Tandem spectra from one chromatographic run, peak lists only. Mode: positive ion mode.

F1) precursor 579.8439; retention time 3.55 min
89.0553:337 133.0867:999 174.0558:508 177.1091:366 219.2256:337 231.0823:416 233.0779:333 247.1273:308 247.9304:350 259.1030:429 296.1318:316 305.2090:358 307.1635:370 324.1160:466 325.1037:374 340.1328:437 342.1890:445 351.1429:412 353.8300:433 369.1343:316 387.0817:437 416.9168:337 497.2884:325 515.3222:329 577.2894:558 577.3241:429 577.8666:362 579.8474:811

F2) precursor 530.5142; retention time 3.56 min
107.0860:390 131.0511:314 132.0978:337 153.0963:440 197.1152:329 225.0389:299 233.0849:333 263.0882:314 271.9200:425 271.9488:318 292.8961:436 316.1227:337 346.0727:371 371.2613:383 379.8751:413 379.9651:306 383.0915:318 433.9529:352 437.8324:490 448.8043:329 451.0988:314 459.1583:390 472.5117:329 492.5746:325 498.4911:999 507.4915:509 518.9950:539 520.0081:337

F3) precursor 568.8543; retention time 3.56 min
89.0613:268 147.0449:264 177.1111:278 179.1046:417 197.0445:305 229.1154:244 243.8685:332 253.1731:376 256.0272:284 277.1500:254 283.1821:234 298.1688:224 302.1200:240 306.9025:325 313.0127:329 335.1881:372 337.2022:230 348.1084:311 359.0369:376 366.8716:274 389.9282:264 427.0016:298 443.1271:301 488.9793:224 509.2676:298 531.2704:230 564.2777:379 567.3100:999

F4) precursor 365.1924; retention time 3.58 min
120.0848:343 160.1299:301 162.0990:208 167.0650:453 168.0713:340 175.0283:138 175.1119:250 198.9915:304 231.1920:318 241.0417:183 249.1232:318 251.1201:127 270.0652:149 279.8442:262 291.2204:242 303.8625:127 305.1694:248 307.1177:189 307.1629:256 319.1770:189 331.2180:194 331.2669:160 348.1927:169 350.2121:225 363.1414:473 363.1905:349 363.2563:205 365.1935:999

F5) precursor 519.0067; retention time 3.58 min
85.0393:167 176.1033:170 192.9015:151 194.0777:200 194.1086:153 227.1212:161 247.9244:183 254.1435:271 255.0182:161 277.1125:163 317.0042:231 318.9178:172 320.1546:158 358.1536:174 374.2480:161 399.0740:158 433.9405:256 437.2682:200 460.4986:172 498.5029:177 499.0173:185 503.2303:170 507.4987:999 507.9961:305 510.0026:169 511.7085:270 516.4874:341 517.2408:190

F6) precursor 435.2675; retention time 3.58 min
170.0663:80 181.0859:89 193.0207:80 193.0535:83 193.1169:130 206.0469:80 208.0780:106 219.0625:269 249.1353:74 252.0882:99 256.9868:142 259.1308:139 265.1360:90 291.1537:91 319.0941:145 321.2072:100 332.0749:78 336.1914:131 351.0786:90 372.8635:75 375.2221:93 377.2071:106 387.1998:66 391.2052:70 417.2635:207 433.1670:79 433.2146:274 435.2725:999

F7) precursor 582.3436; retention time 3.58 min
89.0592:358 105.0555:382 133.0875:450 137.0583:350 176.1040:446 177.1129:999 207.1538:350 225.1097:382 243.1465:318 245.1544:362 264.1487:326 309.9050:486 312.0876:302 314.8428:370 331.0698:378 352.8774:330 358.1389:462 383.1639:302 395.4818:334 400.8733:326 401.1041:422 404.7888:422 447.2690:334 458.8335:346 495.2481:314 521.0704:322 524.6668:302 559.1873:350

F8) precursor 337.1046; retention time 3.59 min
109.1037:84 145.0631:87 151.1010:79 165.0890:59 174.9941:107 176.0731:53 198.1086:125 213.1528:106 222.0726:54 231.1400:75 240.0745:64 242.9068:89 258.9041:59 259.0883:73 285.1900:69 293.1695:61 305.2188:79 310.9138:58 317.1130:76 317.1620:68 319.0081:55 326.9133:64 327.1407:81 334.8507:58 335.1488:200 335.1792:148 335.2375:90 337.1042:999

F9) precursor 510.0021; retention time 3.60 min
87.0416:341 124.0491:238 125.0972:320 159.1188:392 161.1056:275 195.0732:311 241.2015:329 243.1141:250 255.0340:266 267.0991:347 290.8969:344 336.1865:253 341.9410:235 381.2673:257 407.1656:232 433.3828:305 446.1466:232 471.8000:241 480.8138:299 481.2356:253 498.4731:362 499.2098:229 506.9736:287 507.2589:763 507.5018:999 507.9951:401 508.5009:247 510.0076:353

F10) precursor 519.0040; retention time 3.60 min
85.0355:362 95.0114:278 150.9668:257 161.0612:257 185.9035:269 189.1253:317 245.1424:470 309.2053:242 315.0364:275 338.8945:248 339.1224:263 380.1014:329 395.9824:338 404.9828:311 424.4791:362 433.4716:254 451.4973:290 468.9972:422 480.4865:254 498.4924:341 503.1949:251 507.4999:999 508.0213:266 511.0187:452 513.8958:284 516.1343:401 517.3104:344 517.4999:846

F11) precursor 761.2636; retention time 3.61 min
109.0656:230 167.0686:354 181.0499:999 205.0792:248 206.0798:233 265.1122:270 298.1085:227 318.3130:312 340.1344:280 343.1052:293 346.0883:251 369.2299:230 413.1322:278 524.3970:235 575.8962:248 583.2905:270 584.7485:285 589.1848:330 589.2495:275 591.6878:238 600.5303:375 605.2186:227 612.4227:299 662.7266:278 674.7539:262 693.5942:330 733.1647:227 758.7541:307

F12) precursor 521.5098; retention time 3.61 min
163.0712:207 203.1261:187 205.0927:180 208.0694:220 217.8956:280 245.1309:176 247.0916:191 258.7206:187 281.1154:287 287.0862:289 307.8389:220 333.2206:196 349.1964:171 370.8847:171 381.8237:220 414.9034:167 421.7083:167 427.1862:225 442.4853:194 477.2762:240 484.1289:198 498.5038:416 503.2248:180 507.4979:999 508.0292:202 510.4875:211 517.0129:178 519.3138:303

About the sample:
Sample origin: Homo sapiens
Instrument: maXis
Method: C18 reverse phase, ESI positive, maXis
Extract: ethanol-water 1:1
Material: facial skin swab
Clinical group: healthy
Project: Shiseido skin samples
Tags: skin, beauty products
Repository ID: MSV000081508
